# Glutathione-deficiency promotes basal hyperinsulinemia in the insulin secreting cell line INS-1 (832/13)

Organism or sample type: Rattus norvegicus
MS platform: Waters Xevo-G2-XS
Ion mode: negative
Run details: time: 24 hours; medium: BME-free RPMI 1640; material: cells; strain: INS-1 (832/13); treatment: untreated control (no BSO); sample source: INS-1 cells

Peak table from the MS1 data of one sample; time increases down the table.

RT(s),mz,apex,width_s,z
45,735.492,4.7e4,2,-
45,788.809,4.6e4,1,-
45,702.508,4.6e4,3,-
45,754.541,3.7e4,3,1
45,696.473,2.9e4,3,-
45,722.787,2.7e4,1,-
45,862.564,2.3e4,3,1
45,784.586,1.8e4,4,1
45,670.461,1.7e4,2,-
45,694.475,1.7e4,3,-
45,918.628,1.6e4,2,1
45,708.488,1.4e4,2,-
45,704.462,1.1e4,3,-
45,480.310,1.1e4,4,-
45,445.271,1.1e4,3,-
45,659.466,1.0e4,3,-
45,811.569,1.0e4,2,-
45,667.427,5.8e3,4,-
45,671.466,7.4e4,3,1
45,730.539,7.3e4,4,1
45,700.495,5.9e4,3,1
45,697.482,5.9e4,4,-
45,699.497,5.5e4,4,-
45,766.819,4.6e4,3,-
45,790.834,3.7e4,3,-
45,808.576,2.6e4,3,-
45,848.555,2.4e4,4,-
45,669.450,1.9e4,4,-
45,462.300,1.5e4,2,-
45,685.481,1.4e4,3,-
45,684.459,1.1e4,2,-
45,617.418,7.5e3,3,1
45,657.447,5.9e3,3,-
45,686.479,6.4e4,3,1
45,645.447,2.8e4,3,1
45,758.568,2.5e4,3,-
45,643.434,1.8e4,3,1
45,662.477,1.8e4,3,1
45,156.102,6.6e3,12,-
45,676.496,6.4e3,2,-
45,695.467,4.1e4,4,-
45,782.560,2.6e4,4,-
45,660.461,1.3e4,3,1
45,391.223,5.4e3,2,-
46,76.969,2.1e4,7,-
47,783.571,6.7e3,3,-
48,129.091,1.2e4,6,-
48,227.201,1.0e4,10,-
48,282.251,9.6e3,23,-
49,143.228,5.9e4,3,-
50,340.202,9.8e3,45,-
50,158.060,1.3e4,8,-
50,241.070,5.1e3,2,-
50,171.137,3.0e4,3,1
51,337.235,6.6e3,8,1
51,268.098,6.4e3,9,-
51,1012.795,5.1e3,7,-
51,237.093,5.9e3,2,-
51,167.978,5.2e3,8,-
52,265.146,9.5e3,45,1
52,256.958,8.1e3,6,-
52,268.095,6.2e3,5,-
52,232.925,1.7e4,14,-
53,661.520,6.5e3,4,-
53,821.542,1.7e4,3,1
53,239.125,6.2e3,3,-
54,323.219,1.1e4,5,1
54,148.039,4.1e4,39,1
54,795.538,2.3e4,3,1
56,821.568,1.1e4,3,-
56,311.168,4.5e4,85,-
56,327.182,5.8e3,54,-
57,295.263,2.1e4,13,-
57,269.249,7.8e3,25,-
57,954.708,6.1e3,3,1
57,926.684,4.6e4,4,1
57,225.111,4.5e4,16,1
57,950.685,3.8e4,4,1
57,948.672,1.7e4,4,-
57,449.360,7.7e3,6,1
57,923.661,7.1e3,5,-
57,928.703,5.8e4,4,1
57,872.638,4.1e4,4,1
57,211.094,4.1e4,6,-
57,952.699,2.4e4,5,-
57,898.655,2.2e4,4,1
57,143.900,1.7e4,2,-
57,297.153,1.3e4,18,-
57,847.619,1.1e4,5,1
57,896.641,1.0e4,5,-
57,255.084,6.3e3,3,-
57,860.638,6.1e3,6,1
57,158.938,5.1e3,55,-
58,143.382,4.9e4,3,-
58,475.302,1.4e4,3,1
58,421.329,1.3e4,6,1
58,888.673,9.5e3,8,1
58,349.170,6.0e3,5,1
58,1014.812,5.6e3,25,1
58,271.229,7.6e3,3,-
58,185.012,6.0e3,15,-
59,269.246,8.1e3,8,-
59,695.465,5.6e3,31,-
60,731.541,9.3e3,29,-
60,440.196,1.1e4,9,1
60,821.576,8.5e3,18,-
60,862.486,7.6e3,12,1
61,838.487,1.4e4,4,1
61,812.464,1.2e4,4,-
61,860.480,6.2e3,12,1
61,836.482,9.5e3,9,1
62,823.559,1.7e4,3,-
62,825.562,1.2e4,6,-
62,849.563,8.3e3,3,-
62,797.541,7.4e3,8,-
62,876.577,5.6e3,21,1
63,129.091,1.3e4,5,1
63,241.073,6.2e3,8,-
64,716.794,7.2e3,33,-
64,894.618,5.5e3,21,-
64,185.117,5.4e3,26,-
64,847.621,6.5e3,5,-
65,250.112,3.0e4,5,1
65,165.055,9.3e3,13,1
66,236.104,3.4e4,4,-
66,221.153,2.2e4,5,-
66,552.322,1.1e4,15,-
66,220.146,7.7e3,4,-
66,580.352,6.4e3,14,-
67,434.025,1.6e4,17,-
68,140.985,1.1e4,28,-
68,734.484,5.8e3,9,-
68,107.035,1.0e4,16,-
68,839.498,5.4e3,3,-
69,799.545,5.4e3,5,-
69,810.465,1.4e4,12,1
69,724.514,6.5e3,15,-
69,356.049,4.9e4,17,-
69,836.478,8.0e3,4,-
70,309.171,5.8e3,19,-
70,297.084,1.9e4,11,-
70,298.079,6.9e3,14,1
71,780.552,5.8e3,16,-
72,398.095,1.8e4,17,1
72,593.171,1.2e4,11,-
72,343.090,1.1e4,14,-
72,357.050,8.1e3,18,-
72,345.154,2.8e4,12,1
72,786.515,1.0e4,11,-
72,378.085,7.7e3,15,-
72,838.562,7.6e3,14,-
72,167.106,7.6e3,16,-
72,194.012,5.0e4,14,1
72,332.058,2.5e4,16,1
73,115.076,3.5e4,3,1
73,412.166,9.1e3,4,1
73,821.585,7.3e3,6,-
73,847.624,6.7e3,2,-
73,734.490,5.9e3,6,1
73,880.610,5.3e3,9,-
74,751.532,8.3e3,17,-
74,171.102,4.5e4,15,-
74,129.054,1.1e4,10,1
74,734.481,5.5e3,3,1
76,557.297,2.9e4,6,-
76,79.956,8.4e3,56,-
77,801.552,6.2e3,5,-
77,721.480,6.1e3,11,-
78,673.477,5.2e3,14,-
79,248.970,1.2e4,2,-
79,115.032,6.0e3,8,-
79,232.925,2.5e4,9,-
80,821.574,6.5e3,2,-
80,238.040,6.2e3,4,-
80,281.250,2.5e4,2,-
80,523.320,1.1e4,5,-
80,529.267,6.2e3,7,1
81,369.300,5.1e3,24,-
81,751.534,7.5e3,26,-
81,181.024,5.7e3,31,-
81,821.583,5.6e3,2,-
81,238.037,6.5e3,2,-
82,222.079,9.0e3,7,-
83,281.247,2.5e4,36,-
84,821.575,6.0e3,11,-
84,503.351,2.0e4,5,1
84,501.336,1.8e4,6,1
84,315.254,1.0e4,7,-
86,214.072,2.4e4,111,-
86,181.061,6.2e3,3,-
86,124.971,6.0e3,53,-
86,721.489,5.5e3,3,-
87,167.053,1.3e4,9,1
87,108.044,5.9e3,10,-
87,138.055,3.7e4,9,1
87,780.549,5.1e3,2,-
88,353.048,3.6e4,11,1
88,315.250,1.1e4,3,1
89,475.320,5.0e4,5,1
89,473.303,7.4e3,8,1
